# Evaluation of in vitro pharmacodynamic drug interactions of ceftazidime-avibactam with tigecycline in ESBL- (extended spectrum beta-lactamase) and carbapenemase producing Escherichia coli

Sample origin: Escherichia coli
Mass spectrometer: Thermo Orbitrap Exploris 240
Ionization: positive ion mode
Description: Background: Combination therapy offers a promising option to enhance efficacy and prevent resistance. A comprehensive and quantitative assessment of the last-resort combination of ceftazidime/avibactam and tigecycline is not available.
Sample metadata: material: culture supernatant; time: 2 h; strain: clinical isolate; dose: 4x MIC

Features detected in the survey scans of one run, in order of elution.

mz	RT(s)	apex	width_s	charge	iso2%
289.0904	564	9.2e5	10	1	-
482.2351	564	8.0e5	7	-	-
685.3506	564	7.5e5	9	1	-
86.0963	565	6.2e6	7	-	-
188.0350	565	9.0e5	9	-	-
386.2031	566	1.6e6	12	1	-
75.0262	566	9.3e5	7	-	-
408.1852	566	6.5e5	7	-	-
150.0581	567	4.1e6	4	-	-
265.1293	567	2.6e6	10	1	-
303.1448	567	1.1e6	10	-	-
149.0265	567	1.1e6	9	-	-
487.2029	567	9.9e5	5	1	-
287.1479	567	9.4e5	7	-	-
456.3177	567	9.0e5	13	-	-
74.0235	567	8.2e5	7	-	-
198.1236	567	8.1e5	11	-	-
393.2493	568	3.4e6	10	1	-
467.2607	568	1.3e6	8	1	-
133.1051	568	9.1e5	108	-	-
538.2138	568	7.1e5	8	1	-
487.2395	569	7.8e5	13	1	-
325.1503	569	7.5e5	16	1	-
279.1449	570	4.3e6	10	1	-
304.1500	570	1.8e6	9	1	-
476.2823	570	7.1e5	9	1	-
86.0963	571	6.1e6	11	-	-
345.1766	571	3.1e6	8	1	-
440.2248	572	2.0e6	7	1	28
183.1126	572	1.5e6	6	1	-
269.1105	572	8.5e5	6	-	-
222.0759	572	7.3e5	6	1	-
261.0902	573	6.4e6	5	1	5
431.2133	573	1.9e6	15	1	-
368.1926	573	1.6e6	7	1	-
495.2557	573	9.4e5	13	-	-
375.1694	573	6.6e5	8	1	-
475.2394	574	2.1e6	13	1	-
642.3082	574	1.1e6	7	1	-
301.0826	574	1.1e6	12	-	-
72.0806	575	4.7e6	4	-	-
449.2140	575	3.2e6	7	1	3
315.1773	575	6.2e5	7	-	-
118.0862	576	6.0e6	6	-	-
244.1290	576	4.7e6	11	1	-
465.2010	576	3.5e6	10	1	8
558.2876	576	2.7e6	9	1	-
373.2555	576	2.4e6	11	1	-
302.1820	576	1.7e6	9	1	-
315.0677	576	6.1e5	8	-	-
189.1232	576	2.5e6	36	1	-
180.0865	576	1.9e6	6	1	-
362.1920	576	1.3e6	11	1	-
506.2968	576	1.1e6	18	-	-
459.2447	576	8.7e5	9	1	-
652.2928	576	7.0e5	8	1	-
253.0930	577	6.0e5	9	-	-
86.0963	578	6.2e6	6	-	-
737.3648	578	9.5e5	14	1	-
303.1296	578	8.0e5	9	-	-
122.0783	578	7.4e5	13	-	-
721.3140	578	7.2e5	10	1	-
354.0786	578	5.9e5	6	-	-
543.2768	579	9.7e5	10	-	-
350.1377	579	6.4e5	12	-	-
244.1654	580	1.8e6	13	-	-
488.2347	580	1.4e6	5	1	-
265.0851	580	1.1e6	7	-	-
104.0527	580	7.0e5	17	-	-
293.1129	580	6.5e5	12	-	-
736.3613	581	2.8e6	16	-	-
239.1025	581	2.6e6	8	1	-
355.1974	581	2.3e6	11	1	-
656.3240	581	9.0e5	10	-	-
193.6329	581	7.8e5	5	-	-
536.2373	581	6.1e5	5	-	-
380.1483	581	5.9e5	7	-	-
72.0806	582	5.4e6	34	1	-
76.0392	582	1.3e6	6	-	-
289.1504	582	1.2e6	8	-	-
529.2499	582	7.3e5	9	1	-
243.1450	582	6.8e5	17	-	-
450.1869	582	6.3e5	8	1	-
416.2137	583	1.1e6	11	1	-
408.1797	583	6.7e5	10	-	-
104.0705	584	5.7e6	10	-	-
318.1657	584	3.5e6	17	1	-
501.3138	584	1.0e6	7	-	-
575.3028	584	7.2e5	6	-	-
758.3432	584	5.9e5	15	1	-
227.1389	584	5.9e5	20	-	-
511.2506	585	3.6e6	37	-	-
340.1868	585	3.3e6	9	1	-
554.3027	585	1.1e6	25	2	-
241.1182	585	9.4e5	7	-	-
259.1421	585	9.0e5	7	-	-
342.1657	585	7.9e5	37	1	-
206.1022	586	1.5e6	8	-	-
267.1086	586	1.3e6	7	-	-
384.1764	586	9.0e5	9	1	-
704.3926	586	6.6e5	9	1	-
267.6552	586	6.4e5	6	-	-
203.1138	587	2.0e6	7	1	-
430.1929	587	6.6e5	8	-	-
683.3346	587	6.0e5	9	1	-
357.1878	587	2.5e6	7	1	-
553.8008	587	2.1e6	8	1	-
192.0865	587	2.0e6	24	-	-
328.1977	587	1.8e6	7	1	-
331.1722	587	1.6e6	7	1	-
269.1507	587	8.9e5	5	-	-
311.1348	587	8.1e5	7	-	-
301.1504	587	6.2e5	10	-	-
630.3082	587	6.2e5	6	-	-
398.2031	588	7.0e6	11	1	2
70.0650	588	5.4e6	10	-	-
288.2028	588	3.5e6	10	1	-
427.1820	588	1.2e6	13	1	-
203.1025	589	2.3e6	9	-	-
598.3186	589	1.0e6	10	1	-
512.2543	589	9.5e5	30	-	-
536.3185	590	1.1e6	10	1	-
274.1396	590	1.0e6	11	-	-
129.0657	590	6.6e5	8	-	-
246.1447	591	2.8e6	11	1	-
303.1660	591	1.8e6	9	1	-
304.1500	591	1.5e6	8	-	-
626.3132	591	1.4e6	15	1	-
275.1235	591	8.5e5	9	-	-
115.0865	591	6.9e5	24	-	-
161.0919	592	3.4e6	5	-	-
465.2009	592	2.7e6	9	1	6
616.2927	592	1.9e6	6	1	-
617.3608	592	9.0e5	8	1	-
122.0783	592	6.2e5	24	-	-
86.0963	593	6.3e6	54	-	-
104.0705	593	5.4e6	15	-	-
265.0851	593	4.2e6	7	1	6
334.1606	593	3.9e6	8	1	-
298.1871	593	1.9e6	11	1	-
486.2555	593	5.8e5	11	-	-
274.1758	594	1.0e6	19	-	-
473.1874	594	8.5e5	11	1	-
410.1918	594	7.8e5	8	1	-
459.2445	594	7.1e5	6	-	-
76.0392	595	4.5e6	8	-	-
370.1583	595	1.2e6	8	1	-
167.0895	595	8.6e5	102	-	-
201.1232	595	6.1e5	13	-	-
233.1131	596	4.0e6	12	1	-
376.1712	596	3.4e6	8	1	-
186.1236	596	3.4e6	12	2	-
287.1479	596	1.4e6	8	-	-
270.1577	596	1.3e6	13	-	-
118.0861	597	5.9e6	13	-	-
70.0650	597	5.4e6	4	-	-
468.2086	597	1.8e6	9	1	-
120.0806	597	1.7e6	71	-	-
483.2558	597	1.6e6	12	1	-
437.2504	597	1.1e6	10	1	-
150.0582	598	4.5e6	33	-	-
390.1869	598	3.0e6	9	1	-
408.1763	598	1.9e6	8	1	-
90.0548	599	5.9e6	10	-	-
488.3074	599	9.1e5	12	1	-
70.0650	599	5.2e6	6	-	-
156.0767	599	1.8e6	17	1	-
269.1507	599	1.3e6	6	-	-
274.1869	599	7.0e5	9	-	-
533.2325	599	6.2e5	18	-	-
423.2599	600	6.1e6	14	1	3
291.1425	600	2.0e6	10	-	-
170.0923	600	1.8e6	13	1	-
284.1714	601	1.5e6	9	1	-
260.1968	601	1.1e6	21	-	-
258.1561	601	7.1e5	8	-	-
247.1198	602	1.2e6	9	-	-
493.2501	604	4.9e6	6	1	6
334.1606	604	3.5e6	9	1	-
446.2970	604	2.8e6	9	1	-
148.0603	604	2.6e6	9	-	-
248.1261	604	1.5e6	7	-	-
72.0794	604	1.2e6	9	-	-
580.2817	604	9.4e5	7	-	-
229.1182	604	9.4e5	10	-	-
473.2240	604	8.8e5	9	-	-
285.0844	604	7.4e5	5	-	-
515.2321	604	6.6e5	6	1	-
475.2395	605	2.4e6	18	1	-
76.0392	605	2.0e6	5	-	-
478.1928	605	6.2e5	6	1	-
131.1177	605	6.0e5	108	-	-
269.1132	606	4.7e6	7	1	-
190.1185	606	2.3e6	7	1	-
308.1239	606	6.4e5	7	-	-
70.0650	607	5.1e6	62	-	-
150.0582	607	4.2e6	29	-	-
291.0973	607	1.8e6	9	1	-
582.2874	607	8.5e5	14	1	-
304.1500	607	6.5e5	10	-	-
